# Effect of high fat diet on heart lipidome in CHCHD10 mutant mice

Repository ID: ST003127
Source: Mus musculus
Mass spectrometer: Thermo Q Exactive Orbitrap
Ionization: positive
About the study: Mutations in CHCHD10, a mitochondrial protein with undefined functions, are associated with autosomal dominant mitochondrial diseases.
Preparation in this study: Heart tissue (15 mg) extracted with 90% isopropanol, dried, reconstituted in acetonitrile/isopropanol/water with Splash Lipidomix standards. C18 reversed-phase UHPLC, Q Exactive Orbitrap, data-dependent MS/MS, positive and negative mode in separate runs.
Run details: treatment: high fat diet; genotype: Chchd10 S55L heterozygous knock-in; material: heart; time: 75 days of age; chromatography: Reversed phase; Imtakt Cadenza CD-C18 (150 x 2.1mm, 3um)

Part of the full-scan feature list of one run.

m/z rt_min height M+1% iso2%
363.2885 5.35 5.7e5 - -
622.2628 5.35 4.1e5 - -
1063.6684 5.37 5.2e6 50 17
559.2977 5.37 4.9e6 30 11
1045.6232 5.37 2.4e6 56 14
1085.6518 5.37 1.7e6 71 -
1077.6264 5.37 1.1e6 - -
610.3079 5.37 9.9e5 - -
627.2980 5.37 9.1e5 - -
604.2904 5.37 7.2e5 - -
961.6825 5.37 6.6e5 - -
1013.6537 5.37 6.2e5 - -
1089.6846 5.39 1.9e6 54 -
502.3266 5.39 1.7e6 - -
1067.6038 5.39 1.3e6 55 -
503.3311 5.39 9.2e5 - -
1111.6668 5.39 8.0e5 - -
580.4402 5.39 5.1e5 - -
1021.6226 5.41 1.8e6 51 -
399.2497 5.41 1.0e6 - -
512.3345 5.41 8.2e5 - -
651.4079 5.41 4.9e5 - -
610.3492 5.43 2.3e6 36 -
1043.6048 5.43 1.2e6 59 -
608.3102 5.43 9.8e5 - -
1027.5751 5.43 8.1e5 - -
593.3395 5.43 7.2e5 - -
366.3359 5.43 5.6e5 - -
1065.5874 5.43 3.1e5 - -
1051.5737 5.43 2.9e5 - -
524.2737 5.45 4.2e6 32 -
361.2728 5.45 2.9e6 21 -
554.2868 5.45 2.3e6 - -
572.3339 5.45 1.5e6 33 -
540.2483 5.45 9.3e5 32 -
546.2565 5.45 7.1e5 35 -
1003.5761 5.45 6.5e5 69 -
570.2553 5.45 3.3e5 - -
279.1585 5.45 2.8e5 - -
1049.5578 5.45 2.7e5 - -
1026.5629 5.45 2.4e5 - -
452.2757 5.47 6.7e5 - -
576.2686 5.47 3.2e5 - -
326.3774 5.49 9.2e5 26 -
339.2886 5.49 4.9e5 - -
300.2891 5.51 5.5e6 23 -
468.3676 5.51 5.4e6 30 -
639.3428 5.51 2.4e5 - -
555.2912 5.53 9.1e5 - -
655.3159 5.53 4.6e5 - -
389.1108 5.53 2.4e5 - -
500.2736 5.55 4.1e6 22 -
337.2728 5.55 3.3e6 23 -
343.2236 5.55 1.0e6 27 -
955.5763 5.55 7.0e5 62 -
516.2479 5.55 6.7e5 - -
573.3023 5.55 4.3e5 - -
979.5757 5.55 4.2e5 35 -
1041.5876 5.55 3.9e5 - -
252.2679 5.55 2.9e5 - -
389.3452 5.55 2.5e5 - -
1061.6520 5.57 2.0e6 59 -
862.5548 5.57 1.7e6 59 -
997.6232 5.57 1.5e6 57 -
1019.6058 5.57 1.0e6 58 -
470.3846 5.57 1.0e6 48 -
1021.6206 5.57 1.0e6 - -
285.2205 5.57 7.0e5 13 -
604.2907 5.57 5.6e5 - -
550.2884 5.57 5.3e5 - -
548.3336 5.57 4.9e5 - -
430.3524 5.57 4.6e5 - -
675.4444 5.57 4.1e5 - -
884.5365 5.57 3.1e5 - -
528.3077 5.59 3.1e6 22 -
586.3490 5.59 2.8e6 30 4
1001.5575 5.59 3.8e5 - -
662.2787 5.59 3.6e5 - -
365.2053 5.59 2.8e5 - -
956.3319 5.59 2.7e5 - -
628.2996 5.59 2.4e5 - -
508.3387 5.61 8.1e5 - -
619.2558 5.61 3.0e5 - -
450.3569 5.62 1.3e6 32 -
530.2862 5.62 1.2e6 30 -
787.6023 5.62 5.5e5 - -
474.3578 5.62 3.8e5 40 -
313.2729 5.62 2.8e5 - -
760.5820 5.62 2.6e5 - -
398.3257 5.64 5.7e6 30 4
482.3236 5.64 2.4e6 25 -
284.3305 5.64 1.9e6 26 -
788.6141 5.64 6.1e5 46 -
810.5983 5.64 5.8e5 58 -
758.5686 5.64 2.6e5 - -
584.3102 5.68 1.2e6 29 -
481.2706 5.68 2.6e5 - -
608.3101 5.70 2.5e6 37 -
581.3077 5.70 7.4e5 24 -
599.3180 5.70 6.7e5 27 -
